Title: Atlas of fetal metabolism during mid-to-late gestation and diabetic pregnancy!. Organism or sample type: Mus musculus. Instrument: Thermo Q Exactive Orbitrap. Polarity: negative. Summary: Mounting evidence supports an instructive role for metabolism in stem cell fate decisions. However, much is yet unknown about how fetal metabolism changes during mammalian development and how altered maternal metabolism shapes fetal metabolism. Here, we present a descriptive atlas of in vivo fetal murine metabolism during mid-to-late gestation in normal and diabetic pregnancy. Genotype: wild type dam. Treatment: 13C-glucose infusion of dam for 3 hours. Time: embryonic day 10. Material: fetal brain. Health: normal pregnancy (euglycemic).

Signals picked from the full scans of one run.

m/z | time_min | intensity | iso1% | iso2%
624.887 | 10.72 | 3.1e4 | - | -
191.001 | 10.72 | 3.0e4 | - | -
182.974 | 10.72 | 2.8e4 | - | -
450.947 | 10.72 | 2.6e4 | - | -
493.945 | 10.72 | 2.3e4 | - | -
193.034 | 10.72 | 1.9e4 | - | -
240.976 | 10.72 | 1.9e4 | - | -
114.018 | 10.72 | 1.9e4 | - | -
522.940 | 10.72 | 1.8e4 | - | -
265.467 | 10.72 | 1.6e4 | - | -
408.943 | 10.72 | 1.4e4 | - | -
237.040 | 10.72 | 1.1e4 | - | -
142.086 | 10.72 | 1.0e4 | - | -
212.988 | 10.78 | 1.3e5 | 23 | 13
230.999 | 10.78 | 1.1e5 | 19 | 21
213.001 | 10.78 | 7.4e4 | 23 | 23
187.024 | 10.78 | 5.9e4 | - | -
189.040 | 10.78 | 5.4e4 | - | -
310.978 | 10.78 | 4.9e4 | - | -
197.008 | 10.78 | 4.3e4 | - | -
300.950 | 10.78 | 3.6e4 | - | -
252.981 | 10.78 | 3.5e4 | - | -
173.068 | 10.78 | 2.6e4 | - | -
246.976 | 10.78 | 2.3e4 | - | -
88.010 | 10.78 | 1.9e4 | - | -
96.965 | 10.78 | 1.5e4 | - | -
408.955 | 10.78 | 1.5e4 | - | -
125.023 | 10.78 | 1.4e4 | - | -
191.048 | 10.83 | 1.6e5 | 18 | 18
182.991 | 10.83 | 8.6e4 | - | -
190.993 | 10.83 | 6.2e4 | - | -
366.026 | 10.83 | 5.4e4 | - | -
262.056 | 10.83 | 5.4e4 | - | -
191.007 | 10.83 | 5.1e4 | - | -
190.951 | 10.83 | 5.0e4 | - | -
190.998 | 10.83 | 4.6e4 | - | -
184.988 | 10.83 | 2.7e4 | - | -
604.068 | 10.83 | 2.4e4 | - | -
191.036 | 10.83 | 2.4e4 | - | -
332.959 | 10.83 | 2.3e4 | - | -
332.947 | 10.83 | 2.1e4 | - | -
234.983 | 10.83 | 2.0e4 | - | -
219.050 | 10.83 | 1.1e4 | - | -
526.927 | 10.83 | 1.1e4 | - | -
199.133 | 10.83 | 1.0e4 | - | -
145.086 | 10.83 | 9.9e3 | - | -
189.124 | 10.89 | 3.3e4 | - | -
345.008 | 10.89 | 2.4e4 | - | -
184.935 | 10.89 | 2.1e4 | - | -
127.075 | 10.89 | 1.3e4 | - | -
354.043 | 10.94 | 2.3e5 | 12 | 9
272.088 | 10.94 | 5.2e4 | - | -
182.939 | 10.94 | 5.1e4 | - | -
157.013 | 10.94 | 3.7e4 | - | -
190.985 | 10.94 | 3.1e4 | - | -
341.998 | 10.94 | 2.7e4 | - | -
339.991 | 10.94 | 2.3e4 | - | -
406.033 | 10.94 | 1.4e4 | - | -
503.944 | 11.00 | 7.5e4 | - | -
251.041 | 11.00 | 6.6e4 | - | -
205.034 | 11.00 | 4.9e4 | - | -
264.975 | 11.00 | 3.6e4 | - | -
277.056 | 11.00 | 2.8e4 | - | -
154.964 | 11.00 | 2.6e4 | - | -
336.887 | 11.00 | 2.5e4 | - | -
579.953 | 11.00 | 2.3e4 | - | -
402.010 | 11.00 | 2.2e4 | - | -
273.023 | 11.00 | 1.8e4 | - | -
525.925 | 11.00 | 1.7e4 | - | -
484.986 | 11.00 | 1.7e4 | - | -
370.999 | 11.00 | 1.7e4 | - | -
267.006 | 11.00 | 1.6e4 | - | -
227.070 | 11.00 | 1.3e4 | - | -
505.946 | 11.00 | 1.1e4 | - | -
175.945 | 11.00 | 9.9e3 | - | -
131.081 | 11.05 | 2.3e5 | 6 | -
251.469 | 11.05 | 1.4e5 | 21 | -
216.980 | 11.05 | 6.5e4 | - | -
402.055 | 11.05 | 6.0e4 | - | -
286.067 | 11.05 | 4.5e4 | - | -
326.059 | 11.05 | 3.5e4 | - | -
189.072 | 11.05 | 2.9e4 | - | -
251.028 | 11.05 | 2.6e4 | - | -
305.047 | 11.05 | 2.6e4 | - | -
260.475 | 11.05 | 2.3e4 | - | -
205.050 | 11.05 | 2.3e4 | - | -
300.457 | 11.05 | 2.1e4 | - | -
503.959 | 11.05 | 2.0e4 | - | -
424.037 | 11.05 | 1.7e4 | - | -
428.015 | 11.05 | 1.3e4 | - | -
306.998 | 11.05 | 1.1e4 | - | -
237.091 | 11.11 | 1.4e4 | - | -
294.905 | 11.11 | 1.4e4 | - | -
183.003 | 11.11 | 1.3e4 | - | -
330.039 | 11.11 | 1.0e4 | - | -
248.023 | 11.17 | 2.1e4 | - | -
167.943 | 11.17 | 1.5e4 | - | -
100.003 | 11.17 | 1.4e4 | - | -
138.946 | 11.17 | 1.1e4 | - | -
161.008 | 11.23 | 1.1e5 | - | -
